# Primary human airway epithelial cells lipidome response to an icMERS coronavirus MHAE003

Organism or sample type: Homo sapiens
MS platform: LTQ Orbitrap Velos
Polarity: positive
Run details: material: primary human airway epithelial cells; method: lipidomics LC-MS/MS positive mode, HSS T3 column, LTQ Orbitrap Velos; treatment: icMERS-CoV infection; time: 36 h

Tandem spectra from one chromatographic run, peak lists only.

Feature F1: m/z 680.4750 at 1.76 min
idx	m/z	norm. int.
1	139.1232	59
2	140.8544	56
3	215.9702	62
4	276.2909	60
5	359.3163	60
6	431.2486	55
7	495.5365	212
8	507.1526	81
9	509.1572	64
10	510.1039	60
11	523.6080	105
12	550.2150	93
13	557.5129	79
14	560.2120	59
15	564.5401	82
16	568.4826	66
17	570.9832	78
18	574.3497	77
19	575.4609	57
20	576.6216	69
21	583.1974	70
22	594.2758	102
23	595.2346	110
24	599.3773	120
25	605.2776	81
26	617.2194	91
27	620.9822	263
28	623.6514	140
29	624.7233	275
30	636.3878	244
31	637.3506	80
32	638.3685	58
33	645.0977	59
34	662.4158	999
35	663.3392	344
36	671.8682	127

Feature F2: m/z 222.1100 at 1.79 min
idx	m/z	norm. int.
1	107.1042	259
2	128.0872	201
3	133.1427	59
4	134.0338	169
5	134.9047	302
6	145.8206	239
7	150.0804	181
8	156.9080	115
9	162.0732	78
10	175.0224	55
11	176.2117	71
12	179.0573	333
13	181.0666	677
14	181.8433	238
15	182.8852	260
16	187.2363	266
17	204.0641	999
18	205.2060	778
19	206.1765	74
20	207.8615	81

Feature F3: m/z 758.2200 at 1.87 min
idx	m/z	norm. int.
1	91.9135	46
2	124.0624	39
3	149.0444	437
4	167.0554	158
5	184.0726	131
6	221.0834	243
7	225.0422	219
8	233.8920	43
9	239.0939	190
10	259.8326	39
11	281.0504	543
12	281.1863	45
13	295.1013	58
14	299.0609	999
15	303.9930	41
16	305.1862	37
17	341.0167	267
18	344.9747	91
19	355.0685	506
20	359.0274	687
21	366.8148	41
22	415.0349	554
23	429.0881	337
24	474.9880	46
25	503.1020	112
26	545.8988	35
27	561.7474	40
28	569.6959	42
29	653.6996	39
30	699.1541	41

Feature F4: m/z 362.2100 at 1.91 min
idx	m/z	norm. int.
1	60.8881	30
2	141.1618	45
3	142.0270	33
4	153.1729	92
5	167.0173	42
6	169.1388	91
7	189.2452	81
8	200.9303	52
9	207.1765	65
10	219.9570	76
11	243.1163	106
12	263.2917	277
13	264.1976	164
14	266.1975	34
15	288.2188	60
16	299.2739	399
17	302.1696	227
18	303.0634	154
19	305.2868	178
20	317.2455	387
21	317.8700	41
22	318.9497	100
23	321.0714	97
24	325.0067	44
25	327.2897	52
26	328.2730	89
27	329.2697	110
28	335.1194	46
29	344.2634	999
30	345.2562	817
31	357.3831	37

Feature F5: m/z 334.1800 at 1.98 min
idx	m/z	norm. int.
1	101.0857	527
2	134.1752	173
3	149.1203	628
4	167.1845	350
5	168.0297	185
6	181.1694	201
7	184.9994	251
8	223.1786	199
9	228.1924	593
10	231.7813	260
11	234.2088	313
12	235.1567	276
13	256.7468	409
14	259.2157	206
15	274.9777	999
16	288.6999	977
17	290.7739	558
18	291.8248	571
19	298.3727	223
20	303.7589	250
21	319.3449	207
22	322.9407	190
23	327.0279	415

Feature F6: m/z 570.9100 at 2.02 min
idx	m/z	norm. int.
1	303.0738	152
2	371.4170	119
3	413.2942	166
4	424.5072	102
5	431.3122	267
6	441.2384	166
7	447.1777	174
8	449.0892	108
9	453.4961	217
10	457.5017	296
11	462.4041	203
12	473.0388	564
13	476.4962	145
14	479.2509	105
15	481.0759	155
16	483.2695	118
17	485.3914	104
18	489.2580	103
19	494.5103	137
20	498.0000	144
21	507.7453	155
22	509.4096	139
23	511.2502	999
24	513.3606	222
25	515.5308	176
26	525.9506	497
27	527.2221	428
28	530.0873	180
29	534.7293	227
30	539.1113	115
31	540.2878	160
32	552.3901	605
33	553.4650	749
34	554.4497	486
35	562.3914	264
36	563.3786	140

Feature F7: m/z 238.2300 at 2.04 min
idx	m/z	norm. int.
1	97.1344	33
2	122.0791	31
3	124.1250	679
4	126.1567	193
5	139.1699	999
6	139.9134	37
7	141.1037	57
8	141.8697	158
9	150.1034	60
10	155.1027	84
11	161.1815	48
12	167.1401	86
13	168.9407	38
14	178.1414	174
15	182.1126	39
16	197.1501	333
17	197.9655	133
18	202.2259	24

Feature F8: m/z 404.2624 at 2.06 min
idx	m/z	norm. int.
1	101.0929	56
2	109.1474	86
3	123.0799	55
4	149.1635	54
5	151.1110	95
6	169.1800	96
7	176.9405	83
8	195.1889	47
9	211.1931	55
10	213.0923	76
11	286.1751	91
12	299.2184	102
13	300.3697	44
14	301.2410	110
15	307.1538	114
16	316.8812	87
17	319.0811	70
18	320.3931	96
19	323.2203	126
20	340.2042	75
21	341.2813	813
22	342.1876	41
23	344.0878	188
24	345.0352	192
25	347.2264	105
26	351.4246	72
27	359.2148	364
28	360.2463	77
29	361.0761	121
30	363.0583	73
31	368.3358	54
32	369.3709	390
33	370.9113	40
34	385.7593	130
35	386.4677	512
36	387.3473	999

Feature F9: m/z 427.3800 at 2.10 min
idx	m/z	norm. int.
1	111.0702	60
2	129.1031	94
3	141.0661	23
4	185.1799	163
5	203.2242	44
6	251.2245	21
7	267.7389	36
8	269.2123	999
9	270.1884	20
10	287.3128	275
11	297.3431	79
12	298.2264	58
13	315.2966	160
14	321.3474	30
15	325.1849	46
16	339.1720	32
17	364.2483	24
18	367.0741	57
19	381.4143	24
20	382.3840	25
21	398.1249	21
22	409.3438	153
23	410.2956	38

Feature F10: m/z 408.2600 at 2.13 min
idx	m/z	norm. int.
1	99.0798	63
2	111.0991	66
3	113.0978	90
4	115.1014	138
5	123.1273	105
6	143.1410	58
7	164.9415	75
8	167.1605	79
9	204.2471	73
10	217.2519	63
11	218.1532	70
12	278.1985	149
13	279.3270	77
14	308.1862	59
15	309.1641	60
16	310.2550	67
17	311.1717	191
18	323.2106	76
19	337.1729	148
20	345.3273	266
21	347.6974	148
22	348.3052	184
23	349.2131	179
24	350.3706	150
25	351.1924	61
26	362.6516	260
27	363.4486	440
28	364.1713	98
29	365.3192	96
30	366.2602	85
31	367.1920	68
32	371.6852	85
33	381.0504	95
34	386.4716	65
35	390.3434	999
36	391.3361	595

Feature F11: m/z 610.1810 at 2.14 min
idx	m/z	norm. int.
1	149.0444	154
2	167.0549	56
3	221.0836	263
4	239.0940	174
5	281.0504	130
6	285.0087	304
7	299.0608	207
8	344.9753	54
9	355.0687	999
10	400.9834	105
11	415.0356	101
12	418.9939	82
13	489.0523	20

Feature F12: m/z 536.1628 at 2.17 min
idx	m/z	norm. int.
1	149.0444	486
2	167.0550	196
3	221.0835	105
4	223.0629	96
5	225.0418	35
6	239.0940	67
7	281.0504	560
8	299.0609	999
9	326.9635	25
10	341.0164	72
11	344.9750	209
12	359.0277	173
13	415.0352	476
14	503.1060	26
